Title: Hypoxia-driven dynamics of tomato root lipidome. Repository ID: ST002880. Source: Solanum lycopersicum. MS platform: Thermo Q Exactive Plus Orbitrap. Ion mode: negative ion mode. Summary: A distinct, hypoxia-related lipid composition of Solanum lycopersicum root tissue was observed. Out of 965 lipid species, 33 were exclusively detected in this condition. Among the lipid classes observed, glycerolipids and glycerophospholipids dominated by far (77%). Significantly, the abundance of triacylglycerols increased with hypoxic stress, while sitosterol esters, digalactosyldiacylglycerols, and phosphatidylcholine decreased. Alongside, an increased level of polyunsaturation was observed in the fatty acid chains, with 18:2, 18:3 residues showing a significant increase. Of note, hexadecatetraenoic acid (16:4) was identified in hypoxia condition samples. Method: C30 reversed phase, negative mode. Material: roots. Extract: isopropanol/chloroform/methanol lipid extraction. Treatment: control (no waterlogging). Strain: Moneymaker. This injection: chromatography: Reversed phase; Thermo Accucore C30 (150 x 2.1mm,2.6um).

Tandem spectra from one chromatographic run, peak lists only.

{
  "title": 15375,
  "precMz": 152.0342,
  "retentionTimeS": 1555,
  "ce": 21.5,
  "masses": [71.0544, 71.0613, 71.0650, 91.9299, 92.9276, 93.9274, 108.0439, 109.0283, 120.8962, 122.0360, 144.8283, 152.0342],
  "heights": [363, 1334, 864, 1251, 422, 434, 415, 454, 501, 507, 375, 10000]
}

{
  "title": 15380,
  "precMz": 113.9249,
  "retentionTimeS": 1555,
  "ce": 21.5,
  "masses": [59.0486, 68.9943, 69.9976, 97.9298, 113.9249],
  "heights": [415, 10000, 8447, 997, 6050]
}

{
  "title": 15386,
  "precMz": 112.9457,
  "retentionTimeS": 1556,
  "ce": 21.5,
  "masses": [68.9942],
  "heights": [10000]
}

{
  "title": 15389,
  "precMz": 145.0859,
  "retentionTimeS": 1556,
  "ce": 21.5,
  "masses": [83.0487, 99.0801, 99.9242, 100.9322, 101.0592, 101.9323, 115.9194, 116.9195, 116.9273, 145.0862],
  "heights": [705, 372, 421, 3870, 594, 384, 10000, 1035, 405, 408]
}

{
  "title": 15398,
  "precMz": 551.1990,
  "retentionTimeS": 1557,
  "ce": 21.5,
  "masses": [59.0122, 68.9943, 71.0053, 71.0095, 112.9842],
  "heights": [264, 997, 469, 273, 10000]
}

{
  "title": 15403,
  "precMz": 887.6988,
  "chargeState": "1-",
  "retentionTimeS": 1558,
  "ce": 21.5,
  "masses": [124.0317, 319.9819, 420.0191, 420.0757, 491.9629, 750.0775],
  "heights": [9321, 10000, 8545, 9697, 8828, 8579]
}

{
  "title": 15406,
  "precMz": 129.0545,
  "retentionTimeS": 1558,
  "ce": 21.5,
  "masses": [75.9438, 85.0281, 90.0120, 101.0228],
  "heights": [1782, 10000, 1742, 3293]
}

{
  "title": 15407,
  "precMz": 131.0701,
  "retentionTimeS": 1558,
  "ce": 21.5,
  "masses": [52.9559, 59.0124, 68.0421, 71.0595, 71.0637, 71.0669, 85.0644, 87.0437, 99.9244, 113.0239, 113.9248, 131.0701],
  "heights": [811, 767, 746, 1804, 1710, 1460, 2620, 8296, 3232, 930, 10000, 5596]
}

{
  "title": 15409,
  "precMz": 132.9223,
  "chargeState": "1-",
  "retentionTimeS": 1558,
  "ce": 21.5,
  "masses": [100.9322, 115.9194, 116.9194, 132.9222],
  "heights": [632, 10000, 565, 1855]
}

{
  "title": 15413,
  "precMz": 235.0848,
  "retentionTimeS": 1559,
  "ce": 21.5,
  "masses": [76.9430, 89.9240, 90.9321, 102.9319, 103.9187, 106.9274, 128.9841, 145.0157, 146.9588, 159.8837, 160.8914, 173.0110, 176.0241, 178.0404, 190.9281, 202.9393, 203.9417, 204.1449],
  "heights": [916, 1115, 5991, 3025, 2231, 1454, 2659, 10000, 6787, 1899, 1455, 3455, 2529, 2268, 1028, 3164, 1186, 964]
}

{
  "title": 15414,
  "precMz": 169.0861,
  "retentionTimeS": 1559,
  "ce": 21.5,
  "masses": [69.9315, 69.9356, 71.0488, 97.0643, 125.0597, 125.0959, 134.8640, 169.0859],
  "heights": [1423, 3289, 634, 966, 1191, 10000, 838, 4976]
}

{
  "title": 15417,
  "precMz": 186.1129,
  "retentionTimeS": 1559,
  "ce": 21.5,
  "masses": [51.8969, 69.8828, 115.0134, 125.0960, 127.8879, 139.8887, 140.8858, 142.8972, 149.0315, 152.9405, 158.8917, 186.1127],
  "heights": [229, 270, 279, 5386, 354, 421, 309, 1997, 259, 289, 3257, 10000]
}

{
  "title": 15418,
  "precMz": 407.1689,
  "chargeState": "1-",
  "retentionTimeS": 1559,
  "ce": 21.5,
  "masses": [68.9945, 112.9842, 170.9126],
  "heights": [636, 10000, 433]
}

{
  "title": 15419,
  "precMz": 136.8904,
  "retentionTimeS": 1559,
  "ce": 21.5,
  "masses": [93.0331, 136.8905],
  "heights": [3726, 10000]
}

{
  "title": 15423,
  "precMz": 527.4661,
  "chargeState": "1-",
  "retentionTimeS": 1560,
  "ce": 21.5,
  "masses": [71.0562, 71.0621, 71.0659, 89.0876, 93.0163, 145.1629, 239.9267, 273.0166, 527.4669],
  "heights": [483, 1219, 869, 324, 332, 359, 373, 361, 10000]
}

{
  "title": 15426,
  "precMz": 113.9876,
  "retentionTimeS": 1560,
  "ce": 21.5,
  "masses": [57.0330, 59.0486, 68.9942, 69.9406, 69.9448, 69.9976, 97.9299, 113.9876],
  "heights": [246, 401, 10000, 1172, 254, 8716, 916, 1578]
}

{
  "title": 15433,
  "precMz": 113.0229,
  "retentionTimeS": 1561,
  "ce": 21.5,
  "masses": [68.9942],
  "heights": [10000]
}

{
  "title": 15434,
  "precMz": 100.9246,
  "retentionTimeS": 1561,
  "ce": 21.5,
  "masses": [57.0326, 100.9246],
  "heights": [166, 10000]
}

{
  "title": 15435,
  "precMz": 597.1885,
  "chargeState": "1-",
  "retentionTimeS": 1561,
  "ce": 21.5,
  "masses": [70.9516, 70.9558, 100.9321, 106.8661, 112.0437, 112.9841, 115.9193, 158.9745, 224.7555, 406.3386],
  "heights": [904, 864, 1570, 379, 321, 1321, 4138, 10000, 323, 345]
}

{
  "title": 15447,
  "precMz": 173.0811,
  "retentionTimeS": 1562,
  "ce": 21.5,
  "masses": [59.0124, 70.0346, 70.0390, 75.0147, 77.0640, 99.9240, 101.0165, 111.0802, 116.9276, 127.1116, 129.0909, 129.8782, 154.9463, 173.0810],
  "heights": [914, 1372, 1682, 283, 320, 395, 307, 5195, 478, 361, 696, 2732, 552, 10000]
}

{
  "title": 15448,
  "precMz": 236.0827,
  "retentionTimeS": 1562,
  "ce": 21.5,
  "masses": [83.8825, 87.9241, 90.9322, 91.9299, 103.9132, 103.9188, 106.9423, 107.9255, 112.9844, 133.9765, 145.9298, 146.9370, 165.1346, 174.0085, 176.0244, 178.0401, 190.9271, 194.0334, 203.8649, 203.9403, 204.9401, 236.0834],
  "heights": [577, 1044, 775, 2402, 545, 3372, 861, 1064, 728, 536, 1682, 1091, 623, 2593, 7637, 10000, 969, 642, 942, 2664, 2170, 2292]
}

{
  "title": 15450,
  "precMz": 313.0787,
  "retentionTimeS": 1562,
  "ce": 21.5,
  "masses": [56.9326, 75.0072, 91.0207, 163.8394, 255.2337, 303.9034],
  "heights": [471, 10000, 6992, 2251, 1324, 564]
}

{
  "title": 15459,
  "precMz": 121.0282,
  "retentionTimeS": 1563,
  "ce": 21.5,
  "masses": [82.9305, 94.0285, 121.0282],
  "heights": [289, 314, 10000]
}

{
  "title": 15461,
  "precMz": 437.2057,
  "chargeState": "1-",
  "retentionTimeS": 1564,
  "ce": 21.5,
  "masses": [68.9943, 112.9842],
  "heights": [959, 10000]
}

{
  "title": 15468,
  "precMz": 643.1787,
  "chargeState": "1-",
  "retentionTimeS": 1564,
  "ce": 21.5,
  "masses": [63.9585, 70.9506, 100.9322, 115.9193, 158.9745, 239.2793],
  "heights": [347, 2233, 2039, 4482, 10000, 380]
}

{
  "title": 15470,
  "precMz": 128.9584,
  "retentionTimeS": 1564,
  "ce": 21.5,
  "masses": [85.0279, 99.9241, 101.0229, 120.8457],
  "heights": [10000, 5684, 2991, 2278]
}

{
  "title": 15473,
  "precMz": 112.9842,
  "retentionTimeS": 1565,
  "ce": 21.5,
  "masses": [59.0487, 68.9943, 112.9842],
  "heights": [206, 10000, 963]
}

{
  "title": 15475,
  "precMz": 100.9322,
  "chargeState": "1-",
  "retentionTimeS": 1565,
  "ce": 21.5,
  "masses": [99.9243, 100.8926, 100.8996, 100.9246, 100.9321, 100.9442, 100.9664, 101.0227],
  "heights": [3325, 64, 69, 4243, 10000, 1520, 129, 71]
}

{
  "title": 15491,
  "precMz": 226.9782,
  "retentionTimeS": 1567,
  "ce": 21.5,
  "masses": [68.9942, 112.9842, 115.9191],
  "heights": [861, 10000, 209]
}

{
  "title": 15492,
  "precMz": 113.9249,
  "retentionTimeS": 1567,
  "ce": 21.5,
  "masses": [57.0331, 59.0487, 68.9943, 69.9976, 97.9296, 113.9249],
  "heights": [362, 540, 10000, 8760, 729, 5815]
}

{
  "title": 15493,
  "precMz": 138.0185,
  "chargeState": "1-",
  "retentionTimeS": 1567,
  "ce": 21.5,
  "masses": [87.0939, 108.0204, 138.0185],
  "heights": [156, 1113, 10000]
}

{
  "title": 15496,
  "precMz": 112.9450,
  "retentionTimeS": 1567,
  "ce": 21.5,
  "masses": [68.9943],
  "heights": [10000]
}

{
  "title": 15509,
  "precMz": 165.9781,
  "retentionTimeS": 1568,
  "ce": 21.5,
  "masses": [97.1351, 165.9781],
  "heights": [146, 10000]
}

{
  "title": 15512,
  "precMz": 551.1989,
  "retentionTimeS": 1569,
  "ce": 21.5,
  "masses": [59.0122, 68.9942, 71.0056, 71.0097, 112.9843],
  "heights": [297, 1068, 585, 303, 10000]
}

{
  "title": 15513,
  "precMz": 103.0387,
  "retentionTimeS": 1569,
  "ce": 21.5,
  "masses": [54.8941, 57.0331, 59.0487, 100.9244, 103.0386],
  "heights": [623, 10000, 2668, 994, 3147]
}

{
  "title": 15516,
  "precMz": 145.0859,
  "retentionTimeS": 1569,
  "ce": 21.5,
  "masses": [71.0443, 83.0488, 99.0802, 99.9242, 100.9322, 101.0594, 101.9323, 115.9194, 116.9193, 116.9274, 145.0858],
  "heights": [416, 804, 494, 487, 3582, 969, 370, 10000, 950, 387, 601]
}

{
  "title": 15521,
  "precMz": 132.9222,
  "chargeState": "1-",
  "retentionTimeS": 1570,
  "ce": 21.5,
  "masses": [100.9323, 115.9194, 116.9196, 132.9222],
  "heights": [621, 10000, 438, 1625]
}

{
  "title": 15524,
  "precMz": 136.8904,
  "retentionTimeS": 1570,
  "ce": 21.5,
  "masses": [51.9717, 93.0332, 93.0440, 108.0199, 108.8720, 136.8905],
  "heights": [150, 1647, 239, 239, 169, 10000]
}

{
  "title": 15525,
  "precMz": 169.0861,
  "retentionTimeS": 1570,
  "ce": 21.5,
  "masses": [53.0069, 71.0488, 72.9333, 97.0644, 125.0596, 125.0960, 134.8642, 134.8940, 150.9889, 169.0862],
  "heights": [552, 607, 545, 1432, 1289, 10000, 725, 790, 546, 4712]
}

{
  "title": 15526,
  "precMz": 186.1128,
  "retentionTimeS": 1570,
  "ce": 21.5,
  "masses": [70.0429, 97.0217, 125.0959, 128.9836, 139.8887, 142.1224, 142.8970, 158.8918, 186.1127],
  "heights": [2079, 271, 5874, 248, 350, 307, 1068, 2590, 10000]
}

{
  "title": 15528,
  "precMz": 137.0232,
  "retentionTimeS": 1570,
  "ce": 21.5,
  "masses": [69.9331, 93.0332, 108.0201, 108.8984, 137.0236],
  "heights": [7350, 10000, 1588, 890, 9352]
}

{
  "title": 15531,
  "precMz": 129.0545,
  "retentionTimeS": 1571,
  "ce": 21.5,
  "masses": [76.0129, 85.0279, 99.9243, 101.0227, 129.0544],
  "heights": [2715, 10000, 7329, 3162, 4890]
}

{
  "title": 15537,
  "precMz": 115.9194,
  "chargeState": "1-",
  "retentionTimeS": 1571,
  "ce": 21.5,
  "masses": [99.9244, 115.9194],
  "heights": [1340, 10000]
}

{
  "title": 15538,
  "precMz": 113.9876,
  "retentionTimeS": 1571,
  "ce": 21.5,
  "masses": [57.0331, 59.0486, 68.9943, 69.9976, 70.0659, 70.0700, 97.9299, 113.9878],
  "heights": [240, 431, 10000, 8765, 217, 989, 723, 1647]
}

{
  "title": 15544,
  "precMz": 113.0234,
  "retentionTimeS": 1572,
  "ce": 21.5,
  "masses": [68.9942],
  "heights": [10000]
}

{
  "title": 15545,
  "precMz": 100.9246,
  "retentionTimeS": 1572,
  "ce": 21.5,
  "masses": [83.9293, 100.9245],
  "heights": [237, 10000]
}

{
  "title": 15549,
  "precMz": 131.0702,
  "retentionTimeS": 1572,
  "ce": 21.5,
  "masses": [56.9874, 85.0642, 87.0438, 99.9245, 113.9250, 131.0701],
  "heights": [881, 2184, 7842, 2551, 10000, 4839]
}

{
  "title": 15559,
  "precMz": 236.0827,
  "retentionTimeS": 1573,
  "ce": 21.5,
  "masses": [87.9241, 91.9299, 103.9187, 107.9247, 145.9299, 146.9383, 160.8855, 174.0092, 176.0243, 178.0401, 190.9278, 203.8645, 203.9404, 204.9402, 236.0829],
  "heights": [670, 2444, 4055, 862, 1411, 573, 773, 2820, 6987, 10000, 568, 858, 1334, 1611, 2164]
}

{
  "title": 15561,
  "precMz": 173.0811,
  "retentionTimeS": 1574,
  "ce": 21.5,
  "masses": [57.0331, 59.0123, 99.9246, 102.9309, 111.0801, 116.9269, 127.1115, 128.9383, 129.0914, 129.8778, 154.9464, 173.0811],
  "heights": [389, 768, 385, 349, 5571, 442, 677, 479, 616, 1490, 826, 10000]
}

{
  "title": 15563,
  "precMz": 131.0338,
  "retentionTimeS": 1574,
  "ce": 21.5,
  "masses": [85.0644, 87.0436, 99.9243, 105.1170, 113.9249, 131.0335],
  "heights": [3491, 8311, 4299, 922, 10000, 3491]
}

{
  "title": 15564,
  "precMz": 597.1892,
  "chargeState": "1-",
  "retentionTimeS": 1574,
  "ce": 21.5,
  "masses": [100.9321, 112.9842, 115.9194, 158.9745, 234.2664, 315.2920, 382.1160, 469.3289, 558.0247],
  "heights": [2301, 1588, 4185, 10000, 455, 463, 434, 556, 538]
}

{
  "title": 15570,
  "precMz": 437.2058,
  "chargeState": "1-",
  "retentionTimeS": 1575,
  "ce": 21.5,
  "masses": [57.4975, 68.9942, 70.6480, 70.6521, 74.4585, 94.2545, 111.4620, 112.9842, 122.0721, 179.6625, 194.6157, 202.2903],
  "heights": [225, 1065, 543, 1317, 293, 252, 260, 10000, 292, 252, 289, 297]
}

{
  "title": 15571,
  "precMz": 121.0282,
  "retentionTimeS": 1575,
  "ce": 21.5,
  "masses": [84.8884, 94.0280, 121.0282],
  "heights": [285, 534, 10000]
}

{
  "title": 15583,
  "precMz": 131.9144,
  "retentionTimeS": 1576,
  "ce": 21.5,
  "masses": [71.0590, 71.0636, 71.0667, 99.9244, 100.9322, 115.9194],
  "heights": [596, 503, 242, 931, 618, 10000]
}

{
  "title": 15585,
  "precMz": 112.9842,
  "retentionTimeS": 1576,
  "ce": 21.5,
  "masses": [68.9943, 112.9842],
  "heights": [10000, 928]
}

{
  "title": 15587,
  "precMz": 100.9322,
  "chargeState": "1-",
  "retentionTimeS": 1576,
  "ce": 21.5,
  "masses": [53.9066, 100.9322],
  "heights": [78, 10000]
}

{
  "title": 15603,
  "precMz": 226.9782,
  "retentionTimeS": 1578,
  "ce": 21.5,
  "masses": [68.9941, 112.9842, 158.9746],
  "heights": [846, 10000, 241]
}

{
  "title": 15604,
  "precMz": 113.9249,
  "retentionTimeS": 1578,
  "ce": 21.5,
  "masses": [57.0329, 59.0487, 68.9942, 69.9976, 97.9299, 113.9248],
  "heights": [270, 674, 10000, 9067, 723, 5361]
}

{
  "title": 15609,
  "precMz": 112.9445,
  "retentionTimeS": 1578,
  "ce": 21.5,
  "masses": [68.9942],
  "heights": [10000]
}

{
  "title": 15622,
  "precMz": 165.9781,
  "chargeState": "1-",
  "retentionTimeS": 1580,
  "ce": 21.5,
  "masses": [52.0504, 112.8424, 165.9781],
  "heights": [105, 160, 10000]
}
